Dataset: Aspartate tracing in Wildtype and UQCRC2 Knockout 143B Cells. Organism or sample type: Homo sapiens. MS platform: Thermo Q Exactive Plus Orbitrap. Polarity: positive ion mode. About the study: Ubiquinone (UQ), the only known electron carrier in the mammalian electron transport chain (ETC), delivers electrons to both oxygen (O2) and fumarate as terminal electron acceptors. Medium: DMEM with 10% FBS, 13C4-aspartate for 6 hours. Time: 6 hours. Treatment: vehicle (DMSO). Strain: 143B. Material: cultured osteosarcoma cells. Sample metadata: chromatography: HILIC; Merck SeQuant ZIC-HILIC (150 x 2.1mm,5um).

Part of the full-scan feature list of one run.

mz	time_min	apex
391.283	6.67	3.5e4
89.073	6.67	3.4e4
132.066	6.67	3.1e4
211.994	6.67	3.0e4
156.102	6.69	1.9e5
212.081	6.69	7.8e4
134.118	6.69	4.1e4
198.149	6.69	4.1e4
221.074	6.71	9.0e4
127.050	6.71	6.8e4
284.331	6.71	5.4e4
156.050	6.71	4.6e4
209.068	6.71	4.5e4
124.044	6.71	3.6e4
185.111	6.74	1.9e5
275.091	6.74	5.5e4
212.033	6.74	5.2e4
128.954	6.74	5.1e4
186.149	6.74	4.2e4
124.041	6.76	8.9e4
208.133	6.76	6.4e4
137.025	6.76	5.1e4
251.185	6.76	3.6e4
125.096	6.76	3.5e4
116.067	6.79	2.8e5
116.084	6.79	9.5e4
152.057	6.79	7.1e4
284.294	6.79	4.2e4
206.154	6.79	4.0e4
148.076	6.79	3.6e4
330.073	6.79	3.6e4
274.216	6.79	3.5e4
243.185	6.81	3.6e5
189.123	6.81	2.3e5
121.087	6.81	1.0e5
116.062	6.81	9.2e4
116.057	6.81	8.9e4
220.093	6.81	8.8e4
171.157	6.81	6.6e4
168.123	6.81	6.3e4
343.233	6.81	5.4e4
129.070	6.81	3.4e4
105.954	6.81	3.4e4
177.112	6.84	6.2e4
87.100	6.84	4.9e4
160.097	6.86	6.7e4
177.091	6.86	3.7e4
118.123	6.88	1.7e5
327.158	6.88	1.6e5
117.068	6.88	1.5e5
182.072	6.88	8.9e4
500.187	6.88	5.4e4
222.149	6.88	5.2e4
212.164	6.88	4.6e4
284.961	6.88	4.5e4
98.060	6.88	4.4e4
143.081	6.88	4.4e4
165.091	6.88	4.1e4
282.279	6.88	4.1e4
164.128	6.88	4.0e4
213.185	6.88	3.4e4
119.086	6.91	3.8e5
116.065	6.91	1.2e5
237.163	6.91	1.2e5
97.065	6.91	9.4e4
210.112	6.91	4.8e4
198.149	6.91	3.6e4
93.070	6.91	3.5e4
178.086	6.91	3.1e4
437.132	6.93	8.7e4
288.203	6.93	7.4e4
109.076	6.93	7.1e4
163.053	6.93	6.0e4
157.133	6.93	5.7e4
128.143	6.93	5.6e4
141.983	6.93	5.2e4
447.160	6.93	4.7e4
126.103	6.93	4.5e4
226.180	6.93	4.4e4
217.107	6.93	4.4e4
458.383	6.93	3.9e4
175.119	6.93	3.1e4
133.101	6.96	1.1e5
124.112	6.96	5.7e4
181.122	6.96	5.4e4
426.150	6.96	5.3e4
279.027	6.96	4.9e4
227.048	6.96	4.5e4
283.190	6.96	4.3e4
89.073	6.96	4.1e4
199.170	6.96	3.9e4
214.159	6.96	3.8e4
618.193	6.96	3.5e4
245.077	6.98	1.6e5
137.060	6.98	1.4e5
103.054	6.98	1.2e5
109.065	6.98	8.8e4
441.056	6.98	8.1e4
419.074	6.98	7.0e4
88.073	6.98	6.6e4
260.058	6.98	5.9e4
229.154	6.98	5.1e4
229.235	6.98	4.9e4
243.134	6.98	3.6e4
207.138	6.98	3.3e4
124.087	7.00	2.3e5
566.197	7.00	1.3e5
110.060	7.00	1.1e5
204.063	7.00	8.1e4
161.111	7.00	5.1e4
249.185	7.00	4.0e4
212.112	7.00	3.8e4
226.045	7.03	4.1e5
121.065	7.03	2.8e5
252.048	7.03	1.7e5
251.054	7.03	1.5e5
286.103	7.03	1.2e5
242.019	7.03	8.4e4
588.179	7.03	7.5e4
407.106	7.03	7.4e4
446.167	7.03	7.2e4
544.456	7.03	4.0e4
122.096	7.03	4.0e4
151.086	7.03	3.9e4
285.069	7.03	3.7e4
146.081	7.05	1.4e5
182.089	7.05	1.2e5
415.138	7.05	7.4e4
194.154	7.05	5.6e4
82.066	7.05	5.3e4
176.143	7.05	5.1e4
164.136	7.05	3.4e4
183.185	7.08	4.0e5
133.076	7.08	1.7e5
333.168	7.08	1.2e5
143.118	7.08	8.1e4
146.165	7.08	6.2e4
127.123	7.08	5.2e4
126.055	7.08	4.9e4
227.154	7.08	4.3e4
164.070	7.08	4.2e4
141.102	7.08	4.2e4
174.149	7.08	3.7e4
136.083	7.08	3.4e4
115.123	7.10	1.2e5
188.129	7.10	1.1e5
121.101	7.10	4.3e4
148.076	7.10	3.7e4
212.164	7.10	3.5e4
164.128	7.10	3.5e4
196.118	7.10	3.0e4
180.138	7.13	6.3e4
206.154	7.13	4.4e4
178.086	7.13	2.8e4
244.043	7.15	9.2e4
199.092	7.15	4.9e4
103.039	7.15	4.4e4
304.190	7.15	3.9e4
223.096	7.15	3.8e4
127.074	7.15	3.3e4
213.184	7.15	2.9e4
165.102	7.15	2.8e4
150.027	7.17	1.4e5
385.127	7.17	1.4e5
205.086	7.17	1.1e5
248.124	7.17	8.9e4
248.027	7.17	3.9e4
126.128	7.17	3.3e4
274.187	7.20	1.0e5
197.090	7.20	6.7e4
236.150	7.20	4.9e4
304.175	7.20	3.9e4
206.190	7.20	3.6e4
201.123	7.20	3.4e4
185.128	7.20	3.4e4
144.102	7.22	3.3e5
213.123	7.22	1.2e5
116.962	7.22	6.7e4
324.216	7.22	6.4e4
274.057	7.22	4.7e4
123.117	7.22	2.9e4
402.144	7.25	1.6e5
158.986	7.25	1.3e5
275.091	7.25	1.1e5
218.102	7.25	7.0e4
151.112	7.25	3.8e4
204.138	7.25	3.8e4
166.975	7.25	3.7e4
216.123	7.25	3.5e4
255.231	7.25	3.2e4
199.170	7.25	3.2e4
210.112	7.25	3.2e4
243.185	7.27	3.5e5
185.111	7.27	2.8e5
128.954	7.27	1.2e5
127.087	7.27	8.2e4
684.201	7.27	7.7e4
171.157	7.27	6.2e4
203.006	7.27	4.3e4
206.139	7.27	3.0e4
115.964	7.29	2.4e5
244.129	7.29	2.2e5
124.041	7.29	1.1e5
98.060	7.29	3.6e4
176.092	7.32	1.8e5
102.055	7.32	3.9e4
186.221	7.32	2.9e4
149.026	7.34	1.7e5
169.086	7.34	7.2e4
144.927	7.34	5.8e4
214.159	7.34	3.0e4
188.035	7.37	1.7e5
274.216	7.37	4.2e4
339.264	7.37	4.1e4
74.024	7.37	3.1e4
210.017	7.37	3.1e4
135.117	7.37	3.0e4
74.095	7.39	6.7e4
84.012	7.39	5.6e4
611.184	7.39	4.9e4
129.070	7.39	4.3e4
147.022	7.39	4.1e4
760.582	7.39	4.1e4
121.029	7.39	4.0e4
147.055	7.39	3.1e4
177.051	7.39	3.0e4
247.129	7.42	8.5e4
164.128	7.42	4.0e4
223.096	7.42	3.8e4
304.190	7.44	3.9e4
224.112	7.44	3.6e4
198.983	7.44	3.6e4
537.165	7.44	2.9e4
200.128	7.44	2.8e4
124.024	7.46	5.6e4
227.102	7.46	4.2e4
143.081	7.46	4.1e4
165.091	7.46	3.7e4
251.185	7.46	3.4e4
202.122	7.46	3.2e4
203.052	7.49	1.3e5
139.988	7.49	1.3e5
344.091	7.49	1.1e5
165.051	7.49	5.0e4
177.001	7.49	4.9e4
414.127	7.49	3.3e4
91.095	7.49	3.2e4
139.086	7.49	3.1e4
155.019	7.49	3.0e4
185.117	7.49	2.7e4
173.165	7.49	2.7e4
279.101	7.51	1.2e5
204.086	7.51	9.4e4
279.118	7.51	4.7e4
429.207	7.51	4.5e4
222.097	7.51	4.0e4
405.199	7.51	3.7e4
166.097	7.51	3.5e4
173.156	7.51	2.9e4
157.079	7.54	3.2e5
203.102	7.54	1.6e5
179.091	7.54	7.8e4
420.331	7.54	4.2e4
291.021	7.54	4.2e4
212.164	7.54	3.5e4
247.057	7.56	3.3e5
406.131	7.56	2.7e5
269.039	7.56	1.5e5
173.021	7.56	5.1e4
186.076	7.56	4.8e4
194.102	7.56	4.7e4
90.018	7.56	4.6e4
93.070	7.56	3.7e4
127.112	7.56	3.1e4
686.200	7.56	3.1e4
101.071	7.56	3.1e4
210.112	7.56	2.8e4
188.147	7.56	2.2e4
157.988	7.59	1.0e5
293.063	7.59	8.1e4
140.070	7.59	4.1e4
199.096	7.59	3.6e4
352.305	7.59	3.5e4
110.097	7.59	3.4e4
188.092	7.59	3.2e4
277.089	7.61	3.3e5
289.049	7.61	1.1e5
300.165	7.61	7.0e4
88.079	7.61	6.7e4
168.077	7.61	6.2e4
171.157	7.61	5.8e4
488.176	7.61	4.8e4
384.149	7.61	4.7e4
617.219	7.61	4.7e4
165.102	7.61	4.6e4
147.080	7.61	4.3e4
685.202	7.61	4.0e4
227.128	7.61	3.4e4
117.066	7.61	3.3e4
371.339	7.61	2.6e4
159.157	7.63	7.4e4
422.105	7.63	6.2e4
407.134	7.63	3.8e4
230.106	7.63	3.7e4
214.180	7.63	3.1e4
147.055	7.63	2.9e4
233.173	7.63	2.9e4
760.218	7.66	5.1e4
330.073	7.66	5.0e4
322.107	7.66	4.7e4
284.134	7.66	3.8e4
267.144	7.66	3.5e4
177.127	7.66	3.5e4
103.087	7.66	3.3e4
95.061	7.68	3.7e5
82.014	7.68	2.8e5
124.041	7.68	1.1e5
88.073	7.68	7.2e4
458.383	7.68	4.5e4
121.029	7.68	3.8e4
201.112	7.68	3.5e4
129.070	7.68	3.5e4
122.071	7.68	3.3e4
143.045	7.68	2.8e4
183.186	7.71	2.8e5
156.991	7.71	2.8e5
185.111	7.71	2.0e5
229.170	7.71	1.5e5
260.171	7.71	1.2e5
393.297	7.71	5.3e4
163.123	7.71	4.0e4
127.123	7.71	3.7e4
204.123	7.71	3.4e4
274.187	7.71	3.3e4
137.060	7.71	3.2e4
79.024	7.73	6.1e4
339.264	7.73	4.7e4
150.112	7.73	4.6e4
234.185	7.73	4.5e4
97.040	7.73	4.0e4
185.128	7.73	3.4e4
164.067	7.76	1.1e5
196.073	7.76	9.1e4
246.082	7.76	7.8e4
257.124	7.76	5.9e4
122.006	7.76	5.6e4
216.123	7.76	4.1e4
141.051	7.76	4.0e4
164.136	7.76	3.5e4
284.197	7.78	1.1e5
174.957	7.78	8.2e4
98.097	7.78	5.7e4
228.196	7.78	4.4e4
230.113	7.78	3.8e4
429.278	7.78	2.8e4
664.115	7.78	2.7e4
166.097	7.78	2.7e4
74.100	7.78	2.7e4
247.140	7.80	1.3e5
183.095	7.80	5.3e4
203.007	7.80	4.6e4
121.101	7.80	3.8e4
158.190	7.80	3.7e4
282.279	7.80	3.4e4
111.081	7.80	3.2e4
139.087	7.80	2.8e4
275.135	7.83	2.7e5
161.092	7.83	8.6e4
134.081	7.83	6.5e4
152.100	7.83	6.0e4
257.153	7.83	5.3e4
191.103	7.83	5.2e4
107.086	7.83	4.8e4
80.948	7.83	4.4e4
401.214	7.83	4.3e4
284.294	7.83	4.1e4
391.284	7.83	4.0e4
141.102	7.83	3.8e4
192.102	7.83	3.2e4
332.146	7.85	6.2e4
263.074	7.85	6.1e4
271.226	7.85	4.9e4
187.108	7.85	4.5e4
174.149	7.85	3.6e4
349.117	7.88	3.1e5
212.085	7.88	2.3e5
212.087	7.88	2.0e5
375.198	7.88	1.0e5
286.958	7.90	6.8e4
115.054	7.90	5.2e4
491.179	7.92	3.0e5
440.060	7.95	2.9e5
575.156	7.95	1.4e5
439.063	7.95	9.2e4
144.982	7.97	3.6e5
111.092	7.97	3.4e5
246.087	7.97	2.1e5
540.176	7.97	1.4e5
173.041	7.97	1.3e5
144.138	7.97	1.0e5
